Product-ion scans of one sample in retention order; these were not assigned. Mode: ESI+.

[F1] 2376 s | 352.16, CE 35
• 249.00 -- 100
• 283.99 -- 20
• 248.29 -- 10
• 230.97 -- 6
• 104.89 -- 6
• 334.29 -- 5
• 316.94 -- 3
• 266.13 -- 3
• 316.15 -- 3
• 266.93 -- 3
• 299.03 -- 2
• 252.27 -- 2
• 332.93 -- 2
• 208.08 -- 1
• 323.23 -- 1

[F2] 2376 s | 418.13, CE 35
• 399.12 -- 100
• 400.20 -- 99
• 300.26 -- 58
• 354.98 -- 48
• 302.15 -- 39
• 245.54 -- 39
• 315.08 -- 38
• 342.40 -- 33
• 226.98 -- 31
• 371.34 -- 27
• 393.69 -- 27
• 337.11 -- 24
• 289.18 -- 23
• 401.19 -- 20
• 268.16 -- 20
• 322.55 -- 20
• 224.93 -- 20
• 409.25 -- 19
• 382.37 -- 17
• 228.33 -- 16
• 359.34 -- 16
• 335.99 -- 15

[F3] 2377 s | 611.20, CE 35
• 549.39 -- 100
• 593.21 -- 78
• 449.21 -- 60
• 575.13 -- 50
• 592.36 -- 47
• 551.20 -- 46
• 268.77 -- 40
• 447.04 -- 38
• 430.42 -- 36
• 467.39 -- 34
• 250.94 -- 31
• 465.06 -- 31
• 448.31 -- 20
• 233.00 -- 20
• 431.32 -- 19
• 480.26 -- 18
• 429.25 -- 17
• 303.14 -- 16
• 412.58 -- 13
• 557.06 -- 13
• 305.27 -- 11
• 573.75 -- 10

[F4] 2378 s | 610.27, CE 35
• 268.89 -- 100
• 250.89 -- 99
• 592.29 -- 87
• 233.07 -- 72
• 413.07 -- 45
• 430.58 -- 44
• 574.82 -- 40
• 395.12 -- 36
• 593.08 -- 33
• 495.36 -- 21
• 480.22 -- 20
• 205.16 -- 17
• 429.66 -- 15
• 215.12 -- 15
• 548.97 -- 14
• 448.36 -- 14
• 601.17 -- 13
• 414.32 -- 12
• 191.05 -- 12
• 463.26 -- 10
• 186.89 -- 10
• 520.18 -- 10

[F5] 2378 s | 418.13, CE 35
• 400.30 -- 100
• 399.34 -- 64
• 302.17 -- 48
• 382.21 -- 37
• 303.03 -- 34
• 342.17 -- 29
• 401.37 -- 26
• 365.91 -- 22
• 248.14 -- 21
• 177.08 -- 20
• 268.18 -- 20
• 337.16 -- 20
• 254.81 -- 19
• 256.14 -- 19
• 263.12 -- 19
• 374.38 -- 19
• 355.01 -- 18
• 227.14 -- 16
• 211.08 -- 15
• 237.10 -- 13
• 161.04 -- 13
• 357.50 -- 13

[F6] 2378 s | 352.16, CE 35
• 248.97 -- 100
• 284.08 -- 18
• 230.83 -- 8
• 104.78 -- 6
• 334.27 -- 4
• 266.25 -- 3
• 299.18 -- 3
• 266.96 -- 2
• 316.99 -- 1
• 306.42 -- 1

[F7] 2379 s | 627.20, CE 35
• 465.07 -- 100
• 303.14 -- 73
• 608.83 -- 41
• 480.98 -- 33
• 463.08 -- 19
• 483.18 -- 13
• 319.15 -- 10
• 567.01 -- 10
• 565.30 -- 10
• 591.29 -- 10
• 360.95 -- 8
• 590.48 -- 7
• 343.15 -- 7
• 609.65 -- 7
• 447.36 -- 5
• 581.97 -- 4
• 359.94 -- 4
• 588.82 -- 4
• 379.20 -- 4
• 374.95 -- 3
• 530.55 -- 3
• 505.20 -- 3

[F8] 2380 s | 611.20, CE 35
• 549.32 -- 100
• 593.33 -- 57
• 449.24 -- 53
• 592.56 -- 53
• 575.18 -- 49
• 551.31 -- 36
• 268.89 -- 33
• 467.27 -- 30
• 251.07 -- 26
• 447.08 -- 24
• 448.56 -- 24
• 233.12 -- 23
• 303.10 -- 23
• 430.41 -- 18
• 464.94 -- 17
• 480.42 -- 17
• 557.15 -- 15
• 413.22 -- 12
• 329.36 -- 12
• 509.28 -- 11
• 345.11 -- 10
• 431.20 -- 10

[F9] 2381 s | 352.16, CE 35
• 248.86 -- 100
• 284.07 -- 19
• 230.89 -- 6
• 104.95 -- 4
• 334.22 -- 3
• 266.04 -- 3
• 299.20 -- 2
• 316.78 -- 2
• 126.89 -- 1
• 266.80 -- 1

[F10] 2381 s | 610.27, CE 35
• 250.89 -- 100
• 268.99 -- 83
• 592.15 -- 73
• 233.06 -- 68
• 574.55 -- 46
• 395.19 -- 38
• 430.44 -- 32
• 480.41 -- 26
• 205.05 -- 26
• 549.39 -- 24
• 448.15 -- 22
• 268.32 -- 21
• 412.69 -- 21
• 575.32 -- 17
• 593.20 -- 16
• 332.27 -- 16
• 413.30 -- 16
• 215.11 -- 14
• 359.21 -- 12
• 503.58 -- 11
• 586.85 -- 11
• 328.31 -- 10

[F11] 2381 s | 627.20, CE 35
• 465.10 -- 100
• 303.12 -- 85
• 609.18 -- 39
• 481.06 -- 32
• 565.44 -- 23
• 591.25 -- 21
• 483.25 -- 19
• 361.16 -- 16
• 617.80 -- 16
• 608.51 -- 15
• 463.15 -- 15
• 464.44 -- 14
• 318.95 -- 13
• 567.26 -- 12
• 425.49 -- 9
• 447.32 -- 8
• 505.06 -- 7
• 537.38 -- 7
• 320.33 -- 7
• 498.27 -- 7
• 507.78 -- 6
• 555.10 -- 5

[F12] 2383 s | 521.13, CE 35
• 206.99 -- 100
• 503.06 -- 66
• 273.05 -- 40
• 315.07 -- 23
• 485.15 -- 20
• 207.99 -- 19
• 369.08 -- 17
• 351.14 -- 16
• 381.14 -- 15
• 175.02 -- 13
• 297.10 -- 13
• 151.97 -- 13
• 484.38 -- 12
• 339.18 -- 11
• 314.35 -- 6
• 370.13 -- 5
• 383.17 -- 5
• 195.00 -- 4
• 352.24 -- 3
• 153.03 -- 3
• 466.98 -- 2
• 398.93 -- 2

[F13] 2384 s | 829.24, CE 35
• 810.93 -- 100
• 682.30 -- 52
• 667.05 -- 41
• 722.46 -- 36
• 745.81 -- 32
• 785.31 -- 29
• 793.55 -- 26
• 759.66 -- 25
• 666.05 -- 25
• 669.54 -- 24
• 786.39 -- 24
• 811.66 -- 21
• 523.40 -- 21
• 683.41 -- 21
• 804.71 -- 21
• 589.65 -- 20
• 665.39 -- 20
• 372.33 -- 20
• 339.41 -- 17
• 577.63 -- 17
• 648.80 -- 17
• 711.54 -- 16

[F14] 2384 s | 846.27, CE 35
• 683.28 -- 100
• 699.25 -- 44
• 667.03 -- 43
• 827.19 -- 25
• 684.33 -- 23
• 828.62 -- 16
• 649.23 -- 11
• 700.21 -- 11
• 521.18 -- 11
• 635.32 -- 9
• 829.35 -- 9
• 785.47 -- 8
• 636.23 -- 8
• 792.54 -- 8
• 347.18 -- 7
• 568.68 -- 7
• 647.55 -- 7
• 473.61 -- 6
• 783.29 -- 6
• 265.06 -- 6
• 809.78 -- 6
• 520.49 -- 6

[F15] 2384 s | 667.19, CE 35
• 649.21 -- 100
• 587.17 -- 34
• 613.19 -- 31
• 631.18 -- 29
• 401.05 -- 25
• 544.98 -- 20
• 648.60 -- 15
• 527.09 -- 12
• 521.06 -- 11
• 339.09 -- 9
• 486.28 -- 8
• 383.06 -- 6
• 381.19 -- 6
• 630.41 -- 6
• 568.96 -- 5
• 297.16 -- 4
• 586.53 -- 4
• 443.04 -- 4
• 365.22 -- 3
• 551.19 -- 3
• 533.17 -- 3
• 419.20 -- 2

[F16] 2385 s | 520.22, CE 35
• 206.99 -- 100
• 351.11 -- 20
• 369.12 -- 18
• 484.27 -- 14
• 174.99 -- 13
• 152.02 -- 11
• 502.22 -- 7
• 314.24 -- 4
• 232.30 -- 2
• 260.13 -- 2
• 358.09 -- 2
• 225.12 -- 1

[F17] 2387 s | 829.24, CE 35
• 361.18 -- 100
• 696.15 -- 48
• 792.55 -- 43
• 810.95 -- 43
• 795.26 -- 36
• 523.13 -- 35
• 673.30 -- 32
• 644.12 -- 31
• 682.22 -- 28
• 749.17 -- 27
• 756.21 -- 27
• 727.43 -- 27
• 812.51 -- 23
• 816.35 -- 22
• 679.22 -- 22
• 345.25 -- 21
• 774.25 -- 20
• 793.51 -- 19
• 648.00 -- 17
• 562.33 -- 17
• 328.57 -- 17
• 399.30 -- 16

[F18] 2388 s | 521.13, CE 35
• 207.00 -- 100
• 503.17 -- 67
• 273.08 -- 57
• 315.08 -- 31
• 381.10 -- 24
• 485.14 -- 23
• 369.10 -- 20
• 351.09 -- 19
• 297.05 -- 17
• 208.05 -- 15
• 484.46 -- 14
• 151.93 -- 13
• 174.97 -- 12
• 339.19 -- 11
• 502.36 -- 11
• 194.97 -- 8
• 383.23 -- 7
• 467.19 -- 3
• 352.28 -- 3
• 153.06 -- 3
• 363.18 -- 3
• 370.05 -- 3

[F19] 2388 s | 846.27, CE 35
• 667.12 -- 100
• 699.22 -- 55
• 683.27 -- 51
• 521.01 -- 33
• 684.23 -- 31
• 827.17 -- 22
• 828.54 -- 20
• 810.82 -- 19
• 635.51 -- 17
• 648.83 -- 15
• 785.63 -- 15
• 666.48 -- 14
• 700.20 -- 14
• 647.34 -- 12
• 689.10 -- 9
• 784.57 -- 9
• 613.04 -- 8
• 536.91 -- 7
• 769.89 -- 7
• 790.97 -- 7
• 801.39 -- 6
• 783.63 -- 6

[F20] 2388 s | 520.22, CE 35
• 207.00 -- 100
• 351.17 -- 20
• 369.18 -- 18
• 484.19 -- 14
• 174.92 -- 13
• 152.06 -- 9
• 502.15 -- 7
• 314.30 -- 2
• 260.16 -- 2
• 146.94 -- 2
• 232.19 -- 1
• 358.23 -- 1

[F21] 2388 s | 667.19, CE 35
• 649.02 -- 100
• 631.16 -- 40
• 587.15 -- 32
• 613.20 -- 31
• 401.09 -- 25
• 545.09 -- 22
• 527.04 -- 12
• 521.15 -- 8
• 339.25 -- 8
• 569.11 -- 8
• 486.36 -- 7
• 383.18 -- 7
• 297.21 -- 6
• 381.12 -- 5
• 443.21 -- 4
• 562.86 -- 3
• 509.02 -- 3
• 419.27 -- 3
• 533.21 -- 2
• 365.08 -- 2
• 425.17 -- 2
• 504.44 -- 2

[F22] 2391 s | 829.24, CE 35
• 361.19 -- 100
• 523.15 -- 88
• 811.02 -- 60
• 785.88 -- 46
• 664.97 -- 32
• 466.97 -- 29
• 666.87 -- 24
• 813.79 -- 22
• 682.17 -- 22
• 746.47 -- 22
• 522.45 -- 21
• 755.84 -- 19
• 541.32 -- 18
• 699.32 -- 17
• 600.02 -- 16
• 573.55 -- 15
• 708.74 -- 15
• 742.24 -- 15
• 697.27 -- 15
• 381.05 -- 14
• 585.94 -- 13
• 530.34 -- 13

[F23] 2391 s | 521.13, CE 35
• 206.99 -- 100
• 503.03 -- 73
• 273.14 -- 58
• 485.23 -- 28
• 315.10 -- 23
• 381.21 -- 20
• 369.14 -- 17
• 351.18 -- 15
• 207.99 -- 14
• 484.37 -- 14
• 339.07 -- 13
• 297.15 -- 13
• 175.01 -- 11
• 152.00 -- 11
• 383.26 -- 7
• 195.02 -- 6
• 370.22 -- 4
• 352.27 -- 4
• 314.15 -- 4
• 153.01 -- 2
• 363.17 -- 2
• 364.97 -- 2

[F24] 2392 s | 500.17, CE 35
• 308.14 -- 100
• 193.07 -- 16
• 178.96 -- 11
• 160.92 -- 5
• 161.98 -- 3
• 232.99 -- 3
• 371.04 -- 2

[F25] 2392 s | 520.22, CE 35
• 207.05 -- 100
• 351.10 -- 20
• 369.17 -- 17
• 174.97 -- 13
• 484.21 -- 11
• 151.95 -- 10
• 502.40 -- 6
• 260.14 -- 3
• 314.21 -- 2
• 146.99 -- 2
• 232.22 -- 2
• 501.76 -- 1

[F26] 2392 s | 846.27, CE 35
• 667.05 -- 100
• 683.16 -- 71
• 699.22 -- 43
• 521.02 -- 35
• 649.00 -- 25
• 827.22 -- 21
• 811.08 -- 20
• 828.81 -- 19
• 537.41 -- 17
• 708.75 -- 14
• 684.19 -- 13
• 700.29 -- 11
• 755.42 -- 10
• 647.26 -- 10
• 785.38 -- 10
• 783.48 -- 9
• 582.27 -- 8
• 664.79 -- 8
• 791.18 -- 7
• 806.27 -- 7
• 707.43 -- 7
• 631.38 -- 6

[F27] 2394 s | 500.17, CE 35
• 308.05 -- 100
• 193.03 -- 15
• 179.02 -- 11
• 160.97 -- 6
• 370.90 -- 3
• 161.98 -- 2
• 233.13 -- 2
• 290.12 -- 1
• 268.03 -- 1

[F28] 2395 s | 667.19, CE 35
• 649.05 -- 100
• 631.02 -- 35
• 587.07 -- 32
• 613.12 -- 29
• 401.09 -- 26
• 545.07 -- 24
• 339.13 -- 11
• 527.13 -- 10
• 569.09 -- 10
• 521.06 -- 8
• 381.18 -- 7
• 383.16 -- 5
• 443.21 -- 5
• 297.16 -- 4
• 563.10 -- 3
• 551.16 -- 3
• 509.13 -- 3
• 533.13 -- 3
• 503.01 -- 2
• 419.21 -- 2
• 425.04 -- 2
• 365.20 -- 1

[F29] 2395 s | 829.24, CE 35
• 361.18 -- 100
• 523.07 -- 98
• 524.49 -- 41
• 763.05 -- 40
• 811.51 -- 36
• 812.40 -- 34
• 818.40 -- 30
• 362.14 -- 27
• 440.37 -- 27
• 330.61 -- 27
• 747.82 -- 26
• 786.50 -- 26
• 561.48 -- 24
• 722.41 -- 24
• 682.63 -- 20
• 673.27 -- 20
• 668.41 -- 19
• 344.04 -- 18
• 641.30 -- 17
• 697.48 -- 16
• 769.56 -- 15
• 270.03 -- 14

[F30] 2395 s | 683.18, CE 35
• 520.31 -- 100
• 665.21 -- 69
• 521.30 -- 24
• 664.25 -- 24
• 587.03 -- 11
• 646.33 -- 11
• 417.08 -- 10
• 647.26 -- 9
• 502.35 -- 8
• 476.25 -- 8
• 381.16 -- 7
• 527.15 -- 6
• 374.32 -- 6
• 629.34 -- 5
• 544.42 -- 4
• 503.35 -- 4
• 628.46 -- 4
• 339.22 -- 4
• 545.27 -- 4
• 459.14 -- 3
• 639.22 -- 3
• 484.32 -- 3

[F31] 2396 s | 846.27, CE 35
• 667.05 -- 100
• 521.08 -- 45
• 685.32 -- 39
• 811.05 -- 36
• 797.41 -- 35
• 830.70 -- 33
• 829.04 -- 30
• 828.34 -- 27
• 684.50 -- 22
• 709.90 -- 21
• 776.12 -- 19
• 516.30 -- 19
• 758.21 -- 17
• 767.07 -- 15
• 648.84 -- 14
• 610.26 -- 13
• 798.28 -- 12
• 683.50 -- 12
• 667.75 -- 12
• 811.87 -- 11
• 784.14 -- 11
• 617.97 -- 10

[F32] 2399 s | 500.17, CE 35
• 308.10 -- 100
• 193.01 -- 16
• 179.05 -- 11
• 160.91 -- 5
• 161.98 -- 3
• 370.98 -- 3
• 233.05 -- 2
• 290.18 -- 1

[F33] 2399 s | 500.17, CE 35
• 308.08 -- 100
• 309.14 -- 99
• 194.05 -- 18
• 178.96 -- 16
• 192.97 -- 15
• 161.99 -- 9
• 161.01 -- 5
• 371.99 -- 5
• 180.01 -- 5
• 233.06 -- 3
• 234.10 -- 2
• 370.84 -- 2
• 339.34 -- 2
• 291.15 -- 1
• 163.06 -- 1
• 268.08 -- 1
• 482.72 -- 1
• 269.05 -- 1

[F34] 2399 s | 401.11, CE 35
• 357.30 -- 100
• 383.10 -- 54
• 382.41 -- 28
• 355.21 -- 22
• 239.15 -- 15
• 176.81 -- 15
• 270.17 -- 12
• 373.15 -- 11
• 303.22 -- 11
• 339.26 -- 8
• 365.30 -- 8
• 297.19 -- 8
• 392.22 -- 8
• 319.38 -- 8
• 338.55 -- 7
• 225.12 -- 6
• 280.75 -- 6
• 369.26 -- 6
• 364.45 -- 6
• 320.51 -- 5
• 356.22 -- 5
• 384.30 -- 5

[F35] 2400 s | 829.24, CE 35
• 667.34 -- 100
• 818.15 -- 94
• 812.50 -- 88
• 361.20 -- 84
• 362.35 -- 79
• 699.48 -- 57
• 811.14 -- 50
• 794.52 -- 48
• 668.26 -- 45
• 790.17 -- 42
• 587.34 -- 41
• 698.23 -- 39
• 563.80 -- 35
• 821.23 -- 35
• 675.98 -- 34
• 627.10 -- 33
• 584.86 -- 33
• 629.53 -- 31
• 795.57 -- 30
• 372.30 -- 28
• 694.46 -- 26
• 683.33 -- 24

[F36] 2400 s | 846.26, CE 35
• 685.42 -- 100
• 828.54 -- 73
• 684.26 -- 68
• 668.11 -- 68
• 667.27 -- 64
• 811.79 -- 64
• 649.46 -- 49
• 642.38 -- 47
• 811.10 -- 44
• 832.32 -- 41
• 636.51 -- 40
• 666.59 -- 36
• 683.38 -- 35
• 785.73 -- 30
• 443.23 -- 30
• 646.88 -- 28
• 829.22 -- 27
• 803.62 -- 26
• 784.45 -- 26
• 786.45 -- 23
• 703.36 -- 23
• 522.01 -- 23

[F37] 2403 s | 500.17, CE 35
• 309.09 -- 100
• 308.06 -- 83
• 193.05 -- 18
• 194.00 -- 13
• 178.91 -- 9
• 161.97 -- 6
• 339.31 -- 6
• 180.03 -- 5
• 160.94 -- 5
• 234.05 -- 3
• 233.14 -- 3
• 371.83 -- 3
• 269.01 -- 2
• 482.79 -- 2
• 426.20 -- 2
• 291.15 -- 2
• 253.23 -- 2
• 457.14 -- 1
• 455.17 -- 1
• 465.78 -- 1
• 343.40 -- 1
• 290.37 -- 1

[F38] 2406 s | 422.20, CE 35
• 243.01 -- 100
• 225.02 -- 55
• 206.96 -- 33
• 242.40 -- 21
• 404.26 -- 16
• 405.35 -- 15
• 228.11 -- 15
• 164.89 -- 8
• 224.42 -- 4
• 403.41 -- 4
• 351.51 -- 3
• 259.85 -- 3
• 177.01 -- 3
• 161.10 -- 3
• 350.42 -- 2
• 293.33 -- 2
• 334.27 -- 2
• 241.20 -- 2
• 359.27 -- 2
• 189.05 -- 1
• 341.20 -- 1
• 198.58 -- 1

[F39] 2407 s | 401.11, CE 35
• 383.31 -- 100
• 357.22 -- 68
• 382.63 -- 24
• 355.07 -- 21
• 167.07 -- 12
• 339.48 -- 8
• 247.27 -- 7
• 351.29 -- 6
• 216.99 -- 6
• 285.08 -- 6
• 371.28 -- 6
• 310.69 -- 5
• 231.31 -- 5
• 369.09 -- 5
• 239.16 -- 5
• 365.13 -- 5
• 299.16 -- 5
• 311.34 -- 5
• 320.20 -- 4
• 315.02 -- 4
• 181.00 -- 4
• 331.17 -- 3

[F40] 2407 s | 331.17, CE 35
• 201.06 -- 100
• 314.16 -- 30
• 173.05 -- 25
• 211.01 -- 22
• 121.93 -- 20
• 315.12 -- 14
• 147.08 -- 7
• 193.01 -- 7
• 170.08 -- 6
• 242.92 -- 5
• 165.05 -- 5
• 174.99 -- 4
• 168.94 -- 4
• 304.24 -- 3
• 155.80 -- 3
• 322.86 -- 2
• 302.41 -- 2
• 296.10 -- 2
• 105.08 -- 2
• 272.30 -- 2
• 205.95 -- 2
• 288.16 -- 2

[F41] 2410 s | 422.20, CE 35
• 242.82 -- 100
• 225.00 -- 53
• 228.02 -- 38
• 207.04 -- 33
• 404.38 -- 21
• 177.08 -- 10
• 403.50 -- 10
• 161.06 -- 9
• 165.07 -- 8
• 405.29 -- 5
• 293.27 -- 5
• 260.09 -- 4
• 376.97 -- 4
• 386.77 -- 4
• 332.09 -- 4
• 312.05 -- 4
• 362.21 -- 4
• 188.99 -- 3
• 316.18 -- 3
• 413.67 -- 3
• 335.14 -- 3
• 341.12 -- 3

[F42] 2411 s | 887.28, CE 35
• 471.41 -- 100
• 792.51 -- 75
• 772.44 -- 67
• 860.92 -- 59
• 737.40 -- 55
• 786.49 -- 50
• 652.46 -- 50
• 753.26 -- 48
• 800.91 -- 48
• 472.47 -- 46
• 813.65 -- 44
• 840.60 -- 44
• 579.29 -- 43
• 806.61 -- 40
• 771.45 -- 40
• 458.21 -- 36
• 614.39 -- 36
• 618.23 -- 36
• 747.04 -- 35
• 556.02 -- 34
• 505.16 -- 32
• 647.68 -- 30

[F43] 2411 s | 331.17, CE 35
• 200.94 -- 100
• 173.01 -- 21
• 314.19 -- 17
• 210.93 -- 7
• 169.94 -- 7
• 121.90 -- 5
• 315.10 -- 4
• 169.09 -- 4
• 193.12 -- 4
• 155.89 -- 3
• 323.00 -- 2
• 317.25 -- 2
• 175.12 -- 2
• 165.02 -- 2
• 286.14 -- 2
• 296.16 -- 2
• 318.05 -- 1
• 250.51 -- 1
• 243.13 -- 1
• 269.18 -- 1
• 280.30 -- 1
• 147.07 -- 1

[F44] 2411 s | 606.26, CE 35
• 340.20 -- 100
• 588.19 -- 85
• 322.21 -- 31
• 358.28 -- 7
• 201.07 -- 7
• 591.10 -- 5
• 597.10 -- 5
• 593.53 -- 4
• 439.40 -- 4
• 444.19 -- 4
• 474.62 -- 3
• 233.08 -- 3
• 304.96 -- 3
• 571.24 -- 3
• 473.20 -- 3
• 467.33 -- 2
• 576.28 -- 2
• 570.20 -- 2
• 560.61 -- 2
• 259.01 -- 2
• 341.23 -- 2
• 532.56 -- 2

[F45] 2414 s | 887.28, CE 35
• 725.36 -- 100
• 868.46 -- 99
• 843.61 -- 81
• 742.16 -- 74
• 824.82 -- 58
• 787.83 -- 50
• 723.17 -- 50
• 707.60 -- 47
• 805.89 -- 41
• 842.30 -- 36
• 796.30 -- 33
• 735.38 -- 30
• 823.30 -- 30
• 773.56 -- 29
• 599.59 -- 29
• 603.46 -- 28
• 636.51 -- 28
• 307.24 -- 28
• 736.47 -- 28
• 755.13 -- 26
• 652.35 -- 26
• 373.50 -- 25

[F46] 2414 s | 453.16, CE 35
• 435.31 -- 100
• 434.56 -- 47
• 290.54 -- 37
• 409.74 -- 33
• 411.63 -- 33
• 417.09 -- 29
• 398.93 -- 26
• 215.07 -- 26
• 276.09 -- 22
• 378.88 -- 18
• 407.13 -- 17
• 405.42 -- 17
• 204.92 -- 16
• 408.62 -- 16
• 391.62 -- 15
• 288.12 -- 15
• 301.10 -- 15
• 365.06 -- 14
• 291.32 -- 14
• 436.23 -- 13
• 228.14 -- 12
• 159.14 -- 12

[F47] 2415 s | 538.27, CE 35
• 520.22 -- 100
• 358.26 -- 49
• 340.19 -- 27
• 201.17 -- 9
• 322.09 -- 5
• 177.96 -- 2
• 235.02 -- 2
• 502.32 -- 2
• 477.32 -- 2
• 376.23 -- 2
• 495.34 -- 2
• 329.08 -- 2
• 323.22 -- 1

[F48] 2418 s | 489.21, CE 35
• 443.13 -- 100
• 471.15 -- 35
• 421.11 -- 35
• 427.29 -- 34
• 425.31 -- 20
• 453.23 -- 19
• 445.23 -- 15
• 424.59 -- 10
• 365.10 -- 7
• 383.18 -- 7
• 385.04 -- 7
• 395.18 -- 7
• 413.26 -- 5
• 375.16 -- 5
• 339.35 -- 5
• 377.16 -- 5
• 391.10 -- 5
• 409.38 -- 5
• 461.07 -- 5
• 367.14 -- 5
• 401.31 -- 5
• 411.20 -- 4

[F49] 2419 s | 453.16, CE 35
• 435.34 -- 100
• 409.40 -- 54
• 425.30 -- 52
• 407.31 -- 50
• 443.77 -- 48
• 393.06 -- 34
• 291.11 -- 33
• 295.45 -- 31
• 430.49 -- 30
• 391.25 -- 27
• 273.21 -- 24
• 327.25 -- 22
• 379.85 -- 19
• 351.28 -- 19
• 389.32 -- 19
• 204.71 -- 18
• 330.17 -- 18
• 340.55 -- 17
• 367.18 -- 16
• 221.46 -- 15
• 159.03 -- 15
• 399.39 -- 14

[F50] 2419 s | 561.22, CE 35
• 543.30 -- 100
• 542.38 -- 59
• 512.28 -- 31
• 431.14 -- 20
• 494.96 -- 19
• 524.51 -- 18
• 395.42 -- 18
• 400.32 -- 18
• 393.06 -- 17
• 413.30 -- 16
• 375.28 -- 12
• 516.32 -- 12
• 381.00 -- 11
• 290.94 -- 11
• 515.31 -- 10
• 544.57 -- 8
• 554.50 -- 8
• 363.22 -- 8
• 429.23 -- 8
• 525.35 -- 8
• 370.40 -- 7
• 374.61 -- 7

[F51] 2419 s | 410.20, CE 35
• 307.07 -- 100
• 248.98 -- 43
• 393.04 -- 38
• 392.28 -- 26
• 364.24 -- 23
• 375.38 -- 16
• 207.14 -- 15
• 382.11 -- 14
• 346.55 -- 13
• 353.42 -- 11
• 288.95 -- 9
• 391.28 -- 8
• 216.13 -- 7
• 231.05 -- 7
• 345.22 -- 7
• 159.17 -- 6
• 234.00 -- 5
• 198.99 -- 5
• 373.89 -- 5
• 329.06 -- 5
• 401.29 -- 4
• 389.22 -- 4

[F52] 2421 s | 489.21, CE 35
• 443.18 -- 100
• 427.22 -- 34
• 421.16 -- 32
• 471.26 -- 25
• 425.09 -- 19
• 453.21 -- 13
• 445.33 -- 7
• 375.32 -- 7
• 327.26 -- 4
• 461.39 -- 4
• 357.29 -- 4
• 429.29 -- 4
• 407.19 -- 4
• 409.17 -- 4
• 339.36 -- 4
• 337.25 -- 4
• 377.16 -- 3
• 369.40 -- 3
• 367.19 -- 3
• 391.34 -- 3
• 385.20 -- 3
• 383.26 -- 3

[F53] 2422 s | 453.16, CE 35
• 435.33 -- 100
• 425.39 -- 25
• 423.26 -- 22
• 393.12 -- 21
• 434.14 -- 19
• 377.36 -- 17
• 407.09 -- 17
• 354.02 -- 14
• 287.27 -- 11
• 269.06 -- 11
• 333.25 -- 10
• 332.17 -- 10
• 229.01 -- 10
• 209.39 -- 10
• 241.09 -- 10
• 444.80 -- 9
• 390.55 -- 9
• 205.04 -- 9
• 302.02 -- 9
• 227.24 -- 8
• 443.74 -- 8
• 409.30 -- 8

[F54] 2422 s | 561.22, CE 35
• 543.41 -- 100
• 542.35 -- 60
• 375.06 -- 35
• 431.17 -- 31
• 393.03 -- 26
• 413.16 -- 23
• 399.10 -- 21
• 440.57 -- 16
• 459.04 -- 14
• 517.60 -- 14
• 400.28 -- 13
• 497.85 -- 13
• 429.06 -- 12
• 398.07 -- 11
• 524.43 -- 11
• 525.12 -- 10
• 499.33 -- 10
• 516.29 -- 9
• 471.15 -- 9
• 537.40 -- 9
• 395.36 -- 9
• 475.19 -- 9

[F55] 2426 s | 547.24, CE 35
• 529.22 -- 100
• 528.37 -- 93
• 306.97 -- 73
• 415.07 -- 38
• 385.26 -- 30
• 511.21 -- 21
• 325.02 -- 20
• 309.35 -- 15
• 223.04 -- 14
• 487.23 -- 13
• 285.12 -- 13
• 416.20 -- 12
• 430.18 -- 12
• 235.09 -- 12
• 288.94 -- 12
• 241.21 -- 10
• 253.03 -- 10
• 263.03 -- 8
• 503.15 -- 7
• 412.28 -- 7
• 441.30 -- 7
• 425.18 -- 7

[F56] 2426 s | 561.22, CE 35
• 543.20 -- 100
• 393.12 -- 60
• 542.41 -- 43
• 375.06 -- 33
• 431.15 -- 29
• 459.15 -- 24
• 525.19 -- 22
• 524.11 -- 15
• 448.91 -- 13
• 517.36 -- 9
• 399.18 -- 9
• 398.05 -- 9
• 413.29 -- 9
• 516.32 -- 8
• 391.28 -- 7
• 243.25 -- 7
• 500.33 -- 7
• 410.35 -- 6
• 507.51 -- 6
• 429.32 -- 6
• 411.26 -- 6
• 216.91 -- 6

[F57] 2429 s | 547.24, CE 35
• 529.14 -- 100
• 307.23 -- 62
• 528.22 -- 57
• 309.39 -- 46
• 223.02 -- 30
• 415.16 -- 29
• 510.60 -- 24
• 306.61 -- 24
• 205.13 -- 20
• 288.90 -- 20
• 284.89 -- 17
• 385.44 -- 17
• 493.19 -- 16
• 445.28 -- 16
• 416.32 -- 16
• 324.97 -- 15
• 384.28 -- 14
• 340.25 -- 13
• 537.86 -- 13
• 428.95 -- 12
• 241.05 -- 11
• 514.80 -- 11

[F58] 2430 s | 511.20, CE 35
• 467.33 -- 100
• 348.46 -- 52
• 493.16 -- 33
• 331.31 -- 25
• 265.24 -- 25
• 502.63 -- 15
• 177.03 -- 14
• 317.30 -- 13
• 463.19 -- 11
• 248.04 -- 10
• 419.12 -- 8
• 394.67 -- 8
• 450.34 -- 8
• 241.28 -- 8
• 358.17 -- 8
• 474.12 -- 7
• 456.47 -- 7
• 407.16 -- 6
• 421.12 -- 6
• 443.69 -- 6
• 425.16 -- 5
• 427.23 -- 5

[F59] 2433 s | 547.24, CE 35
• 529.11 -- 100
• 307.15 -- 53
• 528.38 -- 46
• 223.10 -- 29
• 306.55 -- 24
• 385.30 -- 20
• 415.14 -- 17
• 502.60 -- 15
• 374.28 -- 15
• 511.01 -- 13
• 423.52 -- 12
• 461.28 -- 11
• 344.88 -- 11
• 526.78 -- 11
• 441.17 -- 11
• 296.46 -- 10
• 241.27 -- 10
• 204.70 -- 10
• 530.49 -- 10
• 285.04 -- 9
• 309.22 -- 9
• 288.46 -- 9

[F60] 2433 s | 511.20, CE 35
• 467.32 -- 100
• 492.97 -- 88
• 348.43 -- 58
• 453.47 -- 36
• 327.37 -- 25
• 494.07 -- 19
• 449.47 -- 19
• 353.39 -- 16
• 393.13 -- 15
• 285.32 -- 15
• 472.95 -- 14
• 271.04 -- 14
• 379.46 -- 13
• 263.09 -- 13
• 410.40 -- 12
• 501.98 -- 12
• 367.07 -- 12
• 354.46 -- 11
• 425.00 -- 11
• 176.88 -- 10
• 433.55 -- 10
• 386.91 -- 10

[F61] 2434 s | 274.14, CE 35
• 256.10 -- 100
• 202.03 -- 64

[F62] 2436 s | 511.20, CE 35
• 467.25 -- 100
• 493.43 -- 91
• 492.77 -- 36
• 502.26 -- 34
• 494.16 -- 28
• 261.32 -- 27
• 195.02 -- 26
• 348.37 -- 25
• 421.52 -- 23
• 475.36 -- 23
• 414.37 -- 22
• 398.33 -- 20
• 275.04 -- 19
• 439.33 -- 19
• 264.98 -- 19
• 349.20 -- 19
• 465.48 -- 19
• 364.29 -- 17
• 449.48 -- 16
• 344.24 -- 14
• 245.10 -- 12
• 427.51 -- 12

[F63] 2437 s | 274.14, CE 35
• 256.10 -- 100
• 202.03 -- 67

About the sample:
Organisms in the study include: Daucus carota, Capsicum annuum, Malus pumila, Brassica oleracea var. italica
Instrument: LTQ-FT (Thermo Fisher Scientific)
Sample: organism: Citrus sinensis; tissue: peeled fruit; isolate: KDRI2022_SE62_KP011
Data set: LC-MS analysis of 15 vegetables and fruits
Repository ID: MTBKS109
